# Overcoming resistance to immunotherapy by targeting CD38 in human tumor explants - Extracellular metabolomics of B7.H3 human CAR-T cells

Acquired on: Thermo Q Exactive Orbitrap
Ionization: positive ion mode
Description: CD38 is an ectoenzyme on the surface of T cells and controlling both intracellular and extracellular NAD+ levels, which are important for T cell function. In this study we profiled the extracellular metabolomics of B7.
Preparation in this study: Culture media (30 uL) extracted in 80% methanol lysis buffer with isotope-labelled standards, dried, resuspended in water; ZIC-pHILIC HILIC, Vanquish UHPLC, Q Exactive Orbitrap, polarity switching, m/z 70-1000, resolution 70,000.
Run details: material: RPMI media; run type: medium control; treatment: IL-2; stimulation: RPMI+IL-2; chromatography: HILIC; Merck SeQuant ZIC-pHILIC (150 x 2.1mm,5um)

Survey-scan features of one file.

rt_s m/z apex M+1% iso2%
663 127.087 2.7e5 - -
663 958.400 2.6e5 126 -
664 440.149 2.3e6 - -
664 415.149 7.5e5 - -
664 340.666 7.2e5 - -
664 203.114 7.1e5 - -
664 217.130 5.6e5 - -
664 257.124 5.4e5 - -
664 362.173 4.7e5 - -
664 70.065 4.5e5 - -
664 202.124 2.7e5 - -
664 216.123 2.6e5 - -
664 293.182 2.5e5 - -
664 242.102 2.4e5 - -
664 232.118 2.3e5 - -
666 359.154 2.0e6 20 -
666 257.161 7.6e5 - -
666 353.167 5.4e5 - -
666 84.292 5.3e5 - -
666 158.093 3.3e5 - -
666 381.161 2.3e5 - -
667 175.119 2.4e6 9 -
667 245.124 6.6e5 - -
667 260.113 6.4e5 - -
667 275.171 5.4e5 - -
667 333.140 5.0e5 - -
667 170.093 3.7e5 - -
667 70.064 3.2e5 - -
668 198.113 4.8e5 - -
668 351.150 4.4e5 - -
668 291.166 3.2e5 - -
668 656.491 3.0e5 - -
668 364.171 2.9e5 - -
668 174.088 2.9e5 - -
668 263.616 2.3e5 - -
669 337.235 3.0e5 - -
669 279.159 2.9e5 - -
670 112.087 1.7e6 10 -
670 291.155 6.0e5 - -
670 111.044 3.8e5 - -
670 379.183 2.6e5 - -
671 132.066 1.5e6 - -
671 274.056 1.5e6 14 -
671 553.180 6.0e5 - -
671 314.108 5.7e5 - -
671 206.114 5.0e5 - -
671 337.334 4.3e5 - -
671 200.056 4.2e5 - -
671 260.088 3.3e5 - -
671 282.082 3.0e5 - -
671 158.118 2.4e5 - -
673 130.086 7.8e5 - -
673 278.087 4.9e5 - -
673 182.045 3.3e5 - -
673 268.967 2.5e5 - -
674 110.060 7.9e5 - -
674 284.197 2.7e5 - -
675 315.152 2.6e6 13 -
675 323.156 1.4e6 11 -
675 210.061 9.3e5 - -
675 248.077 6.3e5 - -
675 331.147 4.0e5 - -
675 130.123 2.8e5 - -
675 392.969 2.7e5 - -
676 340.087 1.7e6 12 -
676 231.011 5.0e5 - -
676 330.030 2.6e5 - -
677 362.069 8.3e5 - -
677 369.101 6.3e5 - -
677 291.130 5.3e5 - -
677 203.140 4.4e5 - -
677 172.108 3.5e5 - -
677 482.998 2.8e5 - -
678 252.993 1.1e6 - -
678 203.160 4.7e5 - -
678 203.143 4.3e5 - -
678 414.951 3.8e5 - -
678 292.066 2.5e5 - -
679 138.055 1.6e6 7 -
679 300.108 1.3e6 15 -
679 120.045 3.3e5 - -
679 282.097 3.0e5 - -
679 419.079 2.8e5 - -
681 181.009 7.5e5 - -
681 158.129 3.7e5 - -
681 234.122 3.5e5 - -
682 83.060 2.1e6 - -
682 112.087 1.8e6 - -
682 204.148 8.2e5 - -
682 436.933 2.7e5 - -
682 184.108 2.6e5 - -
683 299.037 6.7e5 - -
684 417.064 4.5e5 - -
684 258.061 3.0e5 - -
684 205.118 3.0e5 - -
684 292.118 2.8e5 - -
688 427.095 1.4e6 13 10
688 434.106 7.4e5 9 -
688 221.150 6.2e5 - -
688 452.081 5.9e5 16 -
688 236.124 3.8e5 - -
689 329.047 9.6e5 10 -
689 234.077 6.6e5 - -
689 341.047 2.9e5 - -
689 202.124 2.7e5 - -
689 247.056 2.5e5 - -
692 305.146 4.0e5 - -
692 273.072 2.9e5 - -
693 295.094 1.7e6 - -
693 464.129 1.0e6 24 -
693 381.065 6.8e5 - -
693 411.111 4.1e5 - -
693 392.056 2.6e5 - -
695 145.061 7.1e5 - -
695 313.104 2.6e5 - -
698 178.091 4.0e5 - -
699 276.155 5.7e5 13 -
700 311.171 3.7e5 - -
700 499.225 3.0e5 19 -
700 428.084 2.8e5 - -
700 273.120 2.7e5 - -
703 582.274 3.1e5 25 -
704 192.050 7.1e5 - -
705 261.121 3.0e5 - -
705 225.124 2.4e5 - -
706 173.104 1.0e6 7 -
706 291.155 6.6e5 14 -
706 331.148 5.3e5 14 -
706 273.145 4.6e5 - -
706 293.102 3.5e5 - -
711 201.984 8.3e5 - -
712 238.038 3.9e5 - -
717 619.167 2.3e6 20 10
717 147.113 6.6e5 7 -
718 307.077 3.5e5 - -
718 641.150 2.7e5 30 -
718 310.087 2.3e5 - -
721 123.040 1.3e6 4 15
721 164.067 7.1e5 10 15
721 195.025 4.1e5 9 16
725 317.048 3.9e5 14 -
727 142.939 1.2e6 - -
727 262.888 8.4e5 - -
727 183.965 3.9e5 - -
731 133.028 4.2e5 - -
731 248.022 3.9e5 - -
733 201.040 2.2e6 8 -
733 274.092 1.3e6 11 -
733 657.236 8.0e5 28 -
733 292.103 6.2e5 11 -
733 312.093 5.0e5 12 -
733 137.983 4.9e5 - -
733 277.056 2.7e5 - -
733 183.029 2.6e5 - -
733 252.977 2.4e5 - -
734 353.998 2.6e5 21 18
735 210.061 3.4e5 - -
736 297.057 5.6e5 17 15
736 256.030 5.0e5 14 -
738 133.097 2.1e6 - -
740 215.016 1.0e6 7 -
743 164.921 3.7e5 - -
747 83.060 1.5e6 - -
747 133.091 3.8e5 - -
747 133.105 2.4e5 - -
748 315.152 1.6e6 11 -
748 191.139 1.0e6 9 -
748 163.108 4.7e5 - -
748 116.066 4.3e5 - -
748 116.074 3.5e5 - -
749 155.079 7.2e5 - -
749 133.093 4.6e5 - -
749 116.067 4.3e5 - -
749 133.092 4.1e5 - -
749 382.079 2.4e5 - -
750 344.185 3.4e5 - -
750 389.033 2.3e5 - -
751 70.065 2.7e6 6 -
751 177.061 1.1e6 6 -
751 400.089 7.5e5 16 -
751 134.094 4.7e5 - -
751 177.087 4.0e5 - -
751 117.068 2.5e5 - -
756 319.077 3.3e5 - -
758 83.060 2.0e6 - -
758 189.135 1.1e6 9 -
760 130.098 2.3e6 - -
762 313.016 2.3e5 - -
767 144.102 5.1e5 - -
768 289.151 3.6e5 12 -
768 142.948 3.2e5 - -
769 130.086 2.7e6 7 -
773 128.954 5.7e5 - -
776 446.095 5.4e5 17 -
777 203.150 6.6e5 8 -
779 309.079 6.1e5 - -
779 428.084 4.3e5 19 -
782 171.113 2.7e6 - -
782 177.087 2.7e6 - -
783 309.129 3.1e5 - -
785 319.161 1.5e6 - -
788 104.071 2.0e6 5 -
788 132.077 2.7e5 - -
789 166.071 1.0e6 7 -
789 261.121 3.4e5 - -
791 101.071 4.8e5 - -
798 290.123 1.5e6 16 -
798 110.071 4.7e5 - -
799 114.091 1.8e6 8 -
799 145.061 1.8e6 6 -
799 165.088 6.5e5 - -
799 241.031 6.0e5 - -
801 189.135 8.8e5 10 -
801 325.161 8.8e5 14 -
802 234.077 7.9e5 - -
802 487.214 6.3e5 - -
802 130.081 4.0e5 - -
804 147.106 7.2e5 - -
804 147.103 4.5e5 - -
804 109.101 3.1e5 - -
804 388.175 3.1e5 - -
805 130.050 6.9e5 - -
806 246.181 2.2e6 14 -
806 168.139 3.5e5 - -
806 845.375 3.1e5 - -
806 155.107 2.5e5 - -
807 130.081 8.8e5 - -
807 147.121 7.5e5 - -
807 130.093 4.2e5 - -
807 600.284 3.3e5 - -
807 977.781 2.7e5 - -
808 147.159 6.3e5 - -
808 845.436 4.4e5 - -
808 130.125 3.8e5 - -
808 262.139 3.7e5 - -
808 855.812 3.7e5 - -
808 912.533 3.0e5 - -
808 100.076 2.7e5 - -
808 846.997 2.7e5 - -
809 147.100 2.8e5 - -
809 147.094 2.7e5 - -
809 855.499 2.3e5 - -
811 359.164 1.0e6 15 -
811 112.076 7.6e5 - -
811 194.085 6.1e5 - -
811 131.084 5.3e5 - -
811 101.107 4.9e5 - -
811 207.051 3.9e5 - -
811 210.109 2.6e5 - -
811 845.309 2.6e5 - -
812 191.103 9.1e5 - -
812 293.218 8.5e5 - -
812 315.188 3.8e5 - -
812 185.069 3.6e5 - -
812 855.747 3.2e5 - -
812 901.597 3.1e5 - -
812 413.165 2.9e5 - -
812 527.252 2.9e5 42 -
812 315.200 2.5e5 - -
813 130.091 1.1e6 - -
813 154.124 6.4e5 - -
813 99.092 4.3e5 - -
813 90.095 3.9e5 - -
813 102.091 3.3e5 - -
813 902.799 2.3e5 - -
814 147.107 1.7e6 - -
814 213.099 1.5e6 - -
814 214.091 1.0e6 - -
814 136.100 4.6e5 - -
814 912.932 2.7e5 - -
814 855.999 2.5e5 - -
814 273.068 2.3e5 - -
815 147.162 4.5e5 - -
815 912.733 4.5e5 - -
815 912.799 3.8e5 - -
815 130.127 3.0e5 - -
815 137.117 2.9e5 - -
815 147.124 2.6e5 - -
815 111.092 2.6e5 - -
815 369.056 2.3e5 - -
816 147.066 5.4e5 - -
816 975.204 2.8e5 - -
816 845.564 2.8e5 - -
818 130.050 6.8e5 - -
819 130.082 5.4e5 - -
822 233.124 6.6e5 - -
825 70.065 5.6e5 - -
825 128.954 4.1e5 - -
825 231.069 2.9e5 - -
826 123.040 1.1e6 - -
828 175.136 3.4e5 - -
829 70.065 1.3e6 - -
829 178.086 2.6e5 - -
832 235.057 4.8e5 - -
832 391.052 2.3e5 - -
832 154.045 2.3e5 - -
833 169.134 2.7e5 - -
833 415.177 2.5e5 - -
834 393.195 9.9e5 - -
835 842.441 4.6e5 - -
836 372.216 8.9e5 - -
836 175.077 4.4e5 - -
837 175.086 5.5e5 - -
838 175.055 2.1e6 - -
838 175.104 1.9e6 - -
838 175.136 8.7e5 - -
838 213.075 7.8e5 - -
838 175.149 6.7e5 - -
840 131.129 8.7e5 - -
840 74.024 6.5e5 - -
840 842.243 3.9e5 - -
841 157.109 2.6e6 - -
841 114.103 1.8e6 - -
841 893.545 8.8e5 - -
841 131.101 8.2e5 - -
841 238.115 5.5e5 - -
841 546.328 5.3e5 - -
841 235.098 4.2e5 - -
841 842.844 3.2e5 - -
842 697.454 2.8e6 33 -
842 73.063 5.0e5 - -
842 180.075 3.9e5 - -
842 128.101 3.7e5 - -
842 388.202 2.4e5 - -
843 871.565 1.1e6 44 -
844 719.436 1.7e6 40 -
844 74.024 5.2e5 - -
844 292.198 4.9e5 - -
845 175.132 2.6e6 - -
845 175.093 1.4e6 - -
845 184.124 7.7e5 - -
845 198.105 5.6e5 - -
845 187.225 5.1e5 - -
845 371.201 3.7e5 - -
847 179.091 9.2e5 - -
847 174.866 4.9e5 - -
847 87.079 4.5e5 - -
847 173.104 4.4e5 - -
848 175.095 1.3e6 - -
848 146.093 9.7e5 - -
848 129.114 4.2e5 - -
849 112.087 2.6e6 9 -
849 145.108 2.1e6 - -
849 175.145 1.8e6 - -
849 128.082 4.4e5 - -
850 83.060 2.4e6 - -
850 175.059 2.2e6 - -
850 359.239 6.7e5 - -
850 113.071 4.3e5 - -
850 72.081 4.0e5 - -
850 174.088 3.9e5 - -
850 561.298 3.3e5 - -
850 388.202 2.3e5 - -
851 545.326 1.9e6 - -
851 741.417 4.3e5 - -
851 583.278 2.3e5 - -
852 126.055 7.3e5 - -
852 175.085 4.1e5 - -
852 126.066 2.8e5 - -
852 116.082 2.7e5 - -
853 393.195 1.4e6 15 -
853 114.055 4.2e5 - -
853 387.187 4.2e5 - -
853 180.087 3.6e5 - -
855 175.180 2.0e6 - -
855 415.177 4.8e5 - -
855 235.057 3.8e5 - -
855 124.039 2.5e5 - -
856 567.307 7.3e5 - -
856 166.086 3.3e5 - -
856 842.644 2.5e5 - -
857 178.086 3.0e5 - -
858 219.083 1.9e6 - -
858 969.787 2.7e5 - -
859 114.066 2.5e5 - -
860 124.087 7.2e5 - -
860 855.813 3.7e5 - -
860 178.123 2.4e5 - -
862 141.051 2.3e5 - -
863 259.075 2.4e5 - -
865 175.113 2.4e6 - -
865 112.087 2.1e6 - -
865 130.159 1.7e6 - -
865 104.071 1.5e6 - -
865 126.055 7.9e5 - -
865 154.109 2.9e5 - -
870 144.113 6.2e5 - -
870 253.096 5.3e5 - -
870 132.077 3.1e5 - -
871 190.132 4.0e5 - -
872 119.090 3.0e5 - -
872 142.948 2.3e5 - -
873 170.081 2.4e5 - -
877 112.087 1.5e6 7 -
880 235.093 7.2e5 - -
882 337.172 1.4e6 10 -
883 166.098 2.7e5 - -
886 147.077 1.3e6 - -
886 175.113 9.9e5 - -
890 198.113 2.6e5 - -
